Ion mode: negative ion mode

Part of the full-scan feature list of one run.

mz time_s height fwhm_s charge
173.514 211 3.3e5 70 -
194.019 211 2.8e5 57 -
269.042 211 2.5e5 17 -
822.571 211 2.4e5 43 -
137.023 211 2.2e5 11 -
182.963 211 2.1e5 24 -
136.947 211 2.1e5 83 -
174.508 213 1.3e6 143 -
219.105 213 8.4e5 45 -
173.009 213 4.0e5 114 -
157.014 213 3.5e5 126 -
895.585 213 3.4e5 67 -
281.267 213 1.8e5 11 -
273.015 213 1.6e5 13 -
260.042 213 1.5e5 54 -
136.006 215 6.0e5 23 -
175.024 215 4.8e5 78 -
518.215 215 3.2e5 51 -
309.111 215 2.6e5 15 -
277.216 215 2.0e5 15 -
283.047 215 1.9e5 30 -
168.003 217 2.6e5 33 -
231.015 217 2.0e5 13 -
73.028 219 1.4e6 31 -
165.019 219 6.7e5 237 -
228.015 219 5.0e5 26 -
248.113 219 4.9e5 30 -
208.035 219 3.5e5 31 -
112.039 219 3.0e5 54 -
215.066 219 2.7e5 45 -
99.007 219 2.3e5 30 -
301.030 219 2.3e5 11 -
146.081 219 2.1e5 19 -
170.117 219 1.9e5 50 -
102.018 219 1.7e5 20 -
123.044 219 1.4e5 11 -
277.010 221 1.1e6 332 -
83.024 221 6.8e5 9 -
112.050 221 5.8e5 28 -
222.052 221 4.1e5 157 -
96.008 221 2.5e5 11 -
243.015 221 2.3e5 93 -
113.034 221 2.1e5 33 -
328.021 221 2.0e5 20 -
237.025 221 1.7e5 9 -
301.164 221 1.7e5 20 -
99.018 221 1.6e5 24 -
127.013 221 1.5e5 11 -
90.008 221 1.3e5 11 -
183.030 221 1.3e5 13 -
82.028 221 1.3e5 20 -
161.044 223 9.3e5 56 -
163.060 223 6.6e5 35 -
273.097 223 6.1e5 13 -
172.006 223 4.5e5 11 -
293.175 223 3.6e5 147 -
152.533 223 2.7e5 91 -
281.042 223 2.6e5 59 -
110.034 223 2.1e5 22 -
331.139 223 1.8e5 13 -
174.505 223 1.5e5 9 -
193.070 225 1.0e6 91 -
155.000 225 3.0e5 9 -
288.026 225 2.9e5 124 -
147.001 225 1.8e5 28 -
170.017 225 1.8e5 11 -
240.999 225 1.8e5 15 -
253.019 225 1.7e5 17 -
123.055 225 1.4e5 13 -
240.015 226 3.6e5 160 -
177.004 226 3.5e5 136 -
147.065 226 3.4e5 37 -
331.021 226 2.4e5 38 -
249.160 226 2.2e5 31 -
146.023 226 2.1e5 22 -
181.998 226 1.5e5 28 -
303.026 226 1.5e5 20 -
144.065 228 7.9e5 24 -
326.123 228 6.3e5 20 -
361.094 228 2.2e5 128 -
160.998 228 2.2e5 63 -
329.123 228 1.3e5 17 -
142.049 230 1.1e6 35 -
112.022 230 2.6e5 21 -
135.001 230 2.4e5 74 -
303.039 232 8.0e5 24 -
241.070 232 6.3e5 18 -
103.043 232 5.8e5 11 -
213.017 232 3.2e5 59 -
296.099 232 2.3e5 13 -
356.063 232 2.2e5 36 -
124.006 232 2.2e5 30 -
313.164 232 1.8e5 22 -
305.032 232 1.7e5 11 -
129.018 234 1.2e6 22 -
208.100 234 5.3e5 20 -
160.510 234 3.8e5 58 -
167.056 234 3.5e5 215 -
355.044 234 2.6e5 9 -
299.042 234 2.2e5 43 -
261.029 234 1.6e5 87 -
156.065 234 1.4e5 9 -
822.572 234 1.3e5 14 -
161.993 235 1.0e6 327 -
103.042 235 8.3e5 21 -
231.043 235 7.7e5 36 -
210.043 235 7.2e5 23 -
151.997 235 5.5e5 157 -
79.955 235 3.6e5 18 -
90.952 235 1.7e5 16 -
410.085 237 9.4e5 18 -
120.065 237 9.1e5 155 -
168.012 237 7.9e5 20 -
173.052 237 6.6e5 16 -
280.263 237 6.0e5 247 -
105.043 237 5.6e5 31 -
344.072 237 2.1e5 20 -
110.023 237 2.1e5 80 -
80.964 237 2.0e5 18 -
330.027 237 1.5e5 18 -
147.044 239 6.1e5 16 -
247.036 239 4.1e5 29 -
185.055 239 4.0e5 33 -
245.077 239 3.6e5 27 -
215.072 239 3.1e5 20 -
459.189 239 2.4e5 20 -
211.133 239 2.0e5 36 -
228.999 239 1.5e5 16 -
237.025 239 1.3e5 11 -
196.027 241 1.5e6 22 -
155.033 241 1.3e6 23 -
103.042 241 6.6e5 22 -
173.053 241 5.7e5 18 -
79.955 241 4.7e5 12 -
181.027 241 2.3e5 75 -
295.148 241 2.1e5 12 -
112.998 241 1.8e5 57 -
130.049 243 1.7e6 12 -
173.036 243 7.1e5 27 -
112.039 243 2.2e5 35 -
239.128 243 2.0e5 38 -
103.011 243 1.9e5 25 -
113.034 243 1.9e5 9 -
251.050 243 1.8e5 16 -
329.159 243 1.8e5 16 -
203.110 243 1.8e5 10 -
180.003 243 1.6e5 23 -
124.993 245 4.5e5 40 -
417.113 245 2.5e5 18 -
315.039 246 5.8e5 14 -
149.987 246 4.3e5 16 -
233.021 246 3.4e5 134 -
168.049 246 3.1e5 20 -
315.143 246 2.6e5 59 -
119.033 246 2.2e5 20 -
340.094 246 1.7e5 16 -
245.066 246 1.6e5 14 -
180.012 248 9.4e5 18 -
191.018 248 3.8e5 47 -
462.179 248 2.5e5 7 -
233.153 248 2.4e5 162 -
126.054 248 2.2e5 21 -
283.117 248 2.1e5 41 -
71.012 248 1.8e5 55 -
327.107 248 1.6e5 11 -
250.021 250 8.0e5 123 -
119.006 250 6.3e5 279 -
189.075 250 6.0e5 31 -
173.053 250 5.0e5 10 -
422.085 250 4.0e5 14 -
200.060 250 3.1e5 12 -
126.008 250 1.8e5 27 -
201.056 251 1.3e6 13 -
367.032 251 4.3e5 141 -
226.082 251 4.0e5 28 -
152.034 251 3.5e5 64 -
263.031 251 2.3e5 146 -
236.084 251 2.3e5 27 -
168.004 251 2.3e5 16 -
179.009 251 2.3e5 88 -
240.999 251 2.2e5 41 -
381.201 251 1.9e5 44 -
124.006 251 1.8e5 15 -
329.123 251 1.7e5 37 -
266.042 251 1.6e5 22 -
173.117 251 1.5e5 20 -
184.025 253 1.3e6 271 -
346.042 253 9.9e5 45 -
248.972 253 8.8e5 45 -
109.039 253 7.8e5 18 -
321.026 253 7.4e5 142 -
167.992 253 6.1e5 224 -
130.091 253 5.5e5 11 -
83.024 253 5.4e5 13 -
130.080 253 5.0e5 27 -
208.034 253 3.1e5 30 -
170.959 253 2.9e5 56 -
82.028 253 2.6e5 32 -
243.999 253 2.4e5 78 -
238.036 253 2.3e5 64 -
